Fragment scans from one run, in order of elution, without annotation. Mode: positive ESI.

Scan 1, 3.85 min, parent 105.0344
'104.971': 250, '105.013': 170, '105.034': 1000

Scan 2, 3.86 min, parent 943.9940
'233.058': 85, '366.094': 88, '445.274': 90, '542.137': 90, '572.271': 90
'614.885': 76, '627.029': 78, '657.965': 95, '663.357': 98, '665.338': 73
'689.123': 141, '692.127': 66, '694.358': 105, '709.134': 83, '756.907': 122
'757.282': 78, '775.050': 132, '801.164': 85, '885.347': 98, '924.229': 78
'929.765': 85, '944.008': 1000

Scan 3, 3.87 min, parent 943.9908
'233.061': 48, '303.191': 86, '311.191': 81, '485.840': 35, '525.552': 24
'563.302': 36, '575.057': 29, '611.093': 49, '664.346': 37, '689.842': 36
'722.957': 37, '774.094': 51, '903.030': 53, '929.122': 36, '937.603': 21
'940.052': 32, '941.025': 36, '941.093': 31, '944.001': 1000

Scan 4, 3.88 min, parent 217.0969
'105.036': 658, '108.933': 158, '196.962': 878, '197.017': 1000, '201.148': 805
'215.016': 378

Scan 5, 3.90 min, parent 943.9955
'113.061': 1000, '264.999': 616, '285.089': 631, '295.028': 369, '454.914': 631
'470.958': 461, '488.828': 523, '491.924': 954, '491.956': 492, '579.031': 677
'611.199': 754, '628.330': 554, '631.130': 492, '637.186': 969, '663.360': 616
'665.032': 508, '667.113': 431, '678.859': 431, '761.215': 692, '886.865': 708
'887.028': 400, '887.462': 461

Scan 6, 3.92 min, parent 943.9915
'204.141': 642, '219.246': 164, '312.164': 761, '337.095': 1000, '377.874': 284
'421.038': 448, '439.131': 612, '491.083': 612, '500.255': 552, '506.231': 806
'555.065': 507, '594.126': 761, '631.303': 418, '671.469': 687, '742.019': 507
'905.430': 657, '923.124': 358

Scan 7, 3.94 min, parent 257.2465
'105.024': 1000, '107.054': 871, '109.098': 943, '125.054': 800, '143.012': 572
'151.097': 343, '165.155': 271, '167.088': 843, '179.986': 829, '182.162': 443
'189.007': 700, '203.073': 486, '215.031': 486, '221.172': 528, '234.038': 672
'235.106': 700, '239.127': 800

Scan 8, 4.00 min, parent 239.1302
'89.049': 90, '95.074': 103, '105.008': 146, '105.027': 194, '109.100': 148
'117.093': 148, '118.096': 49, '121.104': 133, '123.117': 168, '163.075': 1000
'164.077': 181, '181.990': 92, '194.930': 118, '215.002': 110, '217.008': 82
'231.088': 80, '233.029': 86, '235.083': 108, '237.088': 82

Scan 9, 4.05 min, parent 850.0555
'188.100': 222, '233.067': 387, '236.945': 211, '247.929': 248, '297.924': 184
'298.976': 169, '330.845': 173, '349.975': 165, '350.153': 158, '375.158': 165
'431.926': 173, '451.945': 229, '583.956': 158, '612.038': 177, '622.162': 184
'625.248': 173, '675.980': 286, '726.682': 180, '807.936': 428, '807.999': 1000
'808.956': 241, '847.943': 233

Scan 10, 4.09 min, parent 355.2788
'193.033': 44, '233.083': 254, '288.919': 157, '301.789': 73, '303.170': 177
'304.140': 206, '308.115': 109, '315.233': 141, '332.879': 185, '335.212': 141
'349.196': 206, '353.209': 169, '353.268': 234, '355.277': 1000

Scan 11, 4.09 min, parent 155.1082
'95.083': 182, '105.037': 108, '109.101': 1000, '110.060': 375, '110.097': 257
'114.998': 41, '128.117': 134, '131.991': 201

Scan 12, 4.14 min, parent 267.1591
'122.025': 702, '125.134': 493, '171.090': 1000, '181.078': 582, '207.093': 463
'213.167': 657, '227.192': 926, '252.175': 194, '255.064': 732, '263.056': 642
'265.144': 433

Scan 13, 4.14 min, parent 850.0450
'137.095': 227, '228.905': 180, '295.181': 180, '328.954': 173, '328.982': 163
'344.947': 163, '348.923': 173, '361.203': 166, '400.176': 190, '407.065': 146
'436.936': 173, '471.969': 173, '514.256': 251, '551.995': 180, '561.240': 173
'676.000': 169, '676.029': 241, '676.973': 173, '808.008': 1000, '809.012': 183
'810.022': 153, '850.032': 549

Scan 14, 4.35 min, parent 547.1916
'233.073': 111, '337.035': 41, '337.104': 1000, '338.106': 183

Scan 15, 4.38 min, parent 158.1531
'97.068': 157, '102.090': 170, '141.096': 159, '158.151': 1000

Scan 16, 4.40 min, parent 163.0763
'105.034': 895, '145.064': 150, '163.078': 1000

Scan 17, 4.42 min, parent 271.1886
'105.027': 63, '149.067': 53, '186.152': 50, '194.951': 57, '229.177': 54
'229.215': 59, '235.194': 30, '242.252': 24, '243.061': 38, '247.068': 14
'252.210': 63, '271.188': 1000

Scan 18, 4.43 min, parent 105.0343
'85.342': 167, '105.037': 1000

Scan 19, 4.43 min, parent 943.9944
'239.869': 61, '272.006': 107, '283.005': 72, '337.076': 66, '355.286': 63
'399.040': 77, '407.133': 94, '427.250': 123, '436.195': 81, '515.277': 72
'563.100': 77, '603.401': 61, '612.432': 61, '661.221': 85, '664.333': 118
'708.202': 74, '768.342': 79, '902.003': 74, '937.372': 59, '940.999': 116
'941.474': 110, '943.984': 1000

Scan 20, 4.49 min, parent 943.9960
'205.073': 125, '316.029': 146, '321.188': 135, '339.085': 58, '339.231': 56
'345.064': 105, '373.067': 73, '425.473': 103, '495.052': 69, '513.205': 58
'533.051': 161, '570.929': 71, '574.932': 86, '617.038': 90, '635.303': 58
'649.621': 39, '730.948': 71, '780.996': 58, '866.769': 60, '944.001': 1000

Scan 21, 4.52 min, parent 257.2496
'83.051': 625, '95.084': 1000, '97.105': 638, '126.997': 162, '147.044': 563
'163.077': 700, '187.136': 600, '193.053': 400, '213.080': 525, '221.209': 513
'235.082': 938, '239.184': 600, '247.076': 488

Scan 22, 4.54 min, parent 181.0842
'141.949': 326, '146.073': 1000, '148.038': 865, '159.974': 730, '163.072': 978
'177.967': 843

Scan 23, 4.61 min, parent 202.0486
'97.100': 109, '97.989': 150, '159.035': 127, '166.131': 76, '178.962': 123
'183.173': 109, '185.147': 121, '202.045': 1000

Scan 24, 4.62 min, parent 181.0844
'97.992': 166, '99.118': 38, '137.969': 190, '139.061': 159, '140.030': 155
'145.068': 183, '157.963': 238, '159.961': 200, '163.137': 159, '167.072': 362
'175.981': 103, '181.084': 1000

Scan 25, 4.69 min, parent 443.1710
'175.000': 79, '217.082': 76, '233.041': 118, '233.078': 1000, '234.088': 219
'337.100': 53, '355.074': 41, '375.068': 56, '379.103': 90, '383.174': 99
'389.169': 89, '399.177': 54, '407.140': 44, '441.318': 56

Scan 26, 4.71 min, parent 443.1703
'163.076': 113, '228.054': 127, '232.996': 161, '233.033': 285, '233.059': 278
'233.085': 1000, '234.084': 296, '237.072': 86, '257.085': 161, '281.035': 120
'313.194': 76, '324.726': 93, '337.084': 96, '359.214': 117, '389.144': 151
'389.176': 82

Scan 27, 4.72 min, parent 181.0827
'93.072': 1000, '159.961': 843, '177.981': 500

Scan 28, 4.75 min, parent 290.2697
'124.086': 840, '191.182': 854, '233.057': 587, '233.086': 494, '235.140': 227
'242.251': 1000, '255.126': 654

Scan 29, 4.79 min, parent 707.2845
'222.880': 41, '327.177': 44, '337.105': 193, '365.135': 1000, '366.070': 82
'366.110': 168, '366.144': 354, '367.136': 42, '391.007': 42, '395.054': 86
'410.028': 41, '532.282': 49, '703.397': 49

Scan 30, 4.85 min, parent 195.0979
'161.102': 109, '170.939': 65, '177.082': 48, '195.100': 1000

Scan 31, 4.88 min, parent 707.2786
'337.090': 58, '337.113': 96, '365.135': 1000, '366.111': 124, '366.149': 146
'409.055': 64, '435.053': 45, '476.285': 41

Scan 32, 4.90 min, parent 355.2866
'223.050': 73, '240.051': 136, '247.084': 178, '249.153': 175, '293.142': 94
'303.165': 164, '331.065': 175, '339.256': 175, '353.115': 154, '353.254': 154
'355.286': 1000

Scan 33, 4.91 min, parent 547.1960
'233.081': 192, '234.080': 60, '337.106': 1000, '338.111': 257

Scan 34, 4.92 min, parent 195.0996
'85.948': 155, '187.159': 44, '188.972': 92, '195.103': 1000

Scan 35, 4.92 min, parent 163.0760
'105.031': 275, '163.076': 1000

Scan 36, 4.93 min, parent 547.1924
'233.080': 145, '337.106': 1000, '338.109': 171, '365.126': 42

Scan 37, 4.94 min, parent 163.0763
'95.051': 165, '105.036': 289, '163.079': 1000

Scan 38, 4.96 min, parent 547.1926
'233.079': 240, '234.086': 75, '337.104': 1000, '338.109': 265

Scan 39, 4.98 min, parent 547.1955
'233.079': 221, '337.103': 1000, '338.107': 213, '339.115': 60

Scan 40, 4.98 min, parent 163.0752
'105.035': 133, '113.842': 99, '163.078': 1000

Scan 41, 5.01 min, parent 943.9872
'233.067': 69, '271.004': 84, '304.004': 52, '337.106': 58, '366.136': 110
'424.980': 95, '473.068': 90, '517.107': 64, '626.439': 58, '663.356': 73
'664.375': 73, '673.917': 67, '682.856': 73, '713.277': 78, '719.148': 62
'731.220': 97, '767.081': 78, '775.036': 50, '786.031': 64, '827.403': 52
'925.476': 67, '943.998': 1000

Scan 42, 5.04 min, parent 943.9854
'195.002': 146, '233.053': 46, '329.164': 69, '349.181': 100, '357.035': 120
'414.089': 91, '427.134': 114, '462.017': 166, '556.688': 91, '574.323': 89
'601.250': 74, '637.146': 37, '660.982': 66, '662.985': 43, '726.068': 106
'756.882': 154, '881.846': 86, '902.023': 180, '909.393': 83, '943.980': 1000

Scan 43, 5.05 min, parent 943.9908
'150.157': 51, '249.078': 142, '365.112': 74, '380.937': 66, '395.157': 100
'436.518': 105, '492.186': 71, '572.234': 100, '606.109': 74, '650.984': 37
'657.582': 51, '771.001': 114, '801.020': 51, '881.215': 114, '887.168': 165
'901.962': 85, '928.295': 54, '943.979': 1000

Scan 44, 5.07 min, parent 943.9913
'183.074': 837, '263.117': 755, '277.150': 306, '303.070': 510, '304.970': 694
'337.112': 714, '340.963': 1000, '358.727': 347, '364.056': 918, '397.078': 775
'438.986': 959, '503.066': 735, '553.031': 490, '563.231': 878, '625.219': 674
'625.455': 388, '645.290': 735, '680.233': 714, '772.957': 469, '923.033': 388

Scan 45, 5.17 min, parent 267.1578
'83.082': 764, '109.105': 613, '113.963': 495, '135.119': 667, '147.074': 603
'151.150': 1000, '215.048': 409, '217.080': 183, '233.239': 462, '243.027': 419
'245.050': 409, '247.084': 333, '248.264': 731, '265.072': 344, '265.187': 559

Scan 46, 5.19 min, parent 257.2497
'109.094': 797, '149.138': 290, '153.124': 609, '154.071': 261, '159.124': 725
'163.081': 681, '167.129': 1000, '217.112': 870, '220.217': 797, '239.096': 754

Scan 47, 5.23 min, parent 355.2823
'163.074': 156, '222.063': 256, '259.124': 141, '310.115': 97, '336.126': 136
'353.210': 172, '353.389': 87, '355.281': 1000

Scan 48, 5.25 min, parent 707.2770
'164.085': 50, '238.229': 50, '244.093': 47, '297.070': 49, '321.895': 49
'337.102': 164, '337.191': 53, '338.080': 45, '365.047': 131, '365.134': 1000
'365.931': 49, '366.122': 137, '366.158': 130, '366.391': 45, '367.097': 60
'441.007': 58, '500.141': 47

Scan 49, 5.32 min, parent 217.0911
'101.046': 144, '105.034': 1000, '105.055': 147, '105.083': 54, '105.105': 65
'106.035': 403, '143.039': 155, '143.106': 191, '195.033': 255, '197.020': 299
'201.078': 155, '204.048': 58, '214.991': 166, '215.011': 137

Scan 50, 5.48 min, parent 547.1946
'233.082': 105, '337.026': 51, '337.105': 1000, '338.108': 206

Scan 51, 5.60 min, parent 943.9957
'185.065': 90, '243.177': 135, '265.020': 125, '269.854': 130, '294.916': 67
'337.024': 125, '337.111': 90, '338.089': 85, '338.117': 87, '394.190': 30
'442.129': 82, '502.056': 82, '505.245': 135, '541.220': 122, '633.147': 57
'689.039': 202, '866.057': 87, '879.481': 85, '896.940': 60, '908.613': 92
'943.992': 1000

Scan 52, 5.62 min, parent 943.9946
'233.069': 85, '269.290': 80, '277.067': 108, '337.094': 108, '365.127': 77
'409.125': 122, '525.146': 88, '529.081': 60, '637.333': 108, '730.265': 97
'736.957': 60, '812.902': 80, '866.219': 142, '886.357': 108, '924.179': 62
'944.003': 1000

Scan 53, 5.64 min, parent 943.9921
'129.056': 44, '171.116': 76, '173.185': 33, '233.080': 91, '235.137': 109
'293.138': 70, '305.132': 61, '345.148': 104, '391.987': 81, '406.296': 70
'468.006': 50, '485.135': 80, '596.983': 107, '616.645': 46, '660.989': 74
'737.240': 59, '751.002': 46, '756.891': 59, '904.027': 46, '943.989': 1000

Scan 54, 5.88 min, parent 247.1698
'109.058': 166, '124.090': 1000, '189.112': 298, '217.080': 213

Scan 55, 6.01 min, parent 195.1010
'194.117': 211, '195.102': 1000

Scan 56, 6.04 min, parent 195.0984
'89.059': 1000, '121.067': 754, '151.073': 793, '167.070': 636

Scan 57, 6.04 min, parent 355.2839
'97.092': 845, '131.091': 758, '166.064': 897, '211.157': 793, '223.055': 758
'227.269': 293, '236.081': 724, '308.006': 655, '313.046': 569, '317.208': 569
'325.013': 621, '331.287': 1000, '331.375': 190, '332.282': 914, '353.278': 690

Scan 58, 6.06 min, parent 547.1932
'233.075': 139, '337.047': 120, '337.104': 1000, '338.067': 43, '338.113': 206

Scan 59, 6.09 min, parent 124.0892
'123.122': 186, '124.060': 190, '124.086': 1000

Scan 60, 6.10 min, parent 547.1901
'233.077': 144, '337.103': 1000, '338.107': 167

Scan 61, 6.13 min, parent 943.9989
'148.079': 147, '169.096': 158, '365.140': 167, '381.113': 95, '422.100': 152
'437.130': 86, '446.155': 75, '542.884': 86, '573.037': 138, '573.287': 109
'592.241': 112, '612.403': 106, '615.018': 178, '629.398': 98, '737.384': 72
'902.058': 103, '927.068': 98, '943.994': 1000

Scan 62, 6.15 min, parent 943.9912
'189.171': 185, '243.099': 149, '315.051': 165, '335.262': 210, '337.086': 165
'365.123': 129, '385.089': 202, '400.941': 210, '547.013': 198, '553.185': 185
'557.213': 121, '561.213': 210, '632.143': 52, '661.346': 121, '663.326': 194
'706.328': 81, '725.061': 117, '812.415': 133, '920.944': 145, '943.979': 1000
'944.000': 863

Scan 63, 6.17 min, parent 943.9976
'209.140': 263, '288.193': 220, '297.175': 170, '337.081': 141, '337.105': 126
'360.025': 173, '366.152': 217, '371.220': 97, '389.046': 130, '418.160': 235
'423.257': 97, '506.263': 97, '528.303': 134, '573.073': 76, '598.075': 130
'630.920': 209, '631.162': 152, '711.971': 119, '751.007': 79, '772.949': 227
'875.015': 90, '943.985': 1000

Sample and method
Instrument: maXis
Study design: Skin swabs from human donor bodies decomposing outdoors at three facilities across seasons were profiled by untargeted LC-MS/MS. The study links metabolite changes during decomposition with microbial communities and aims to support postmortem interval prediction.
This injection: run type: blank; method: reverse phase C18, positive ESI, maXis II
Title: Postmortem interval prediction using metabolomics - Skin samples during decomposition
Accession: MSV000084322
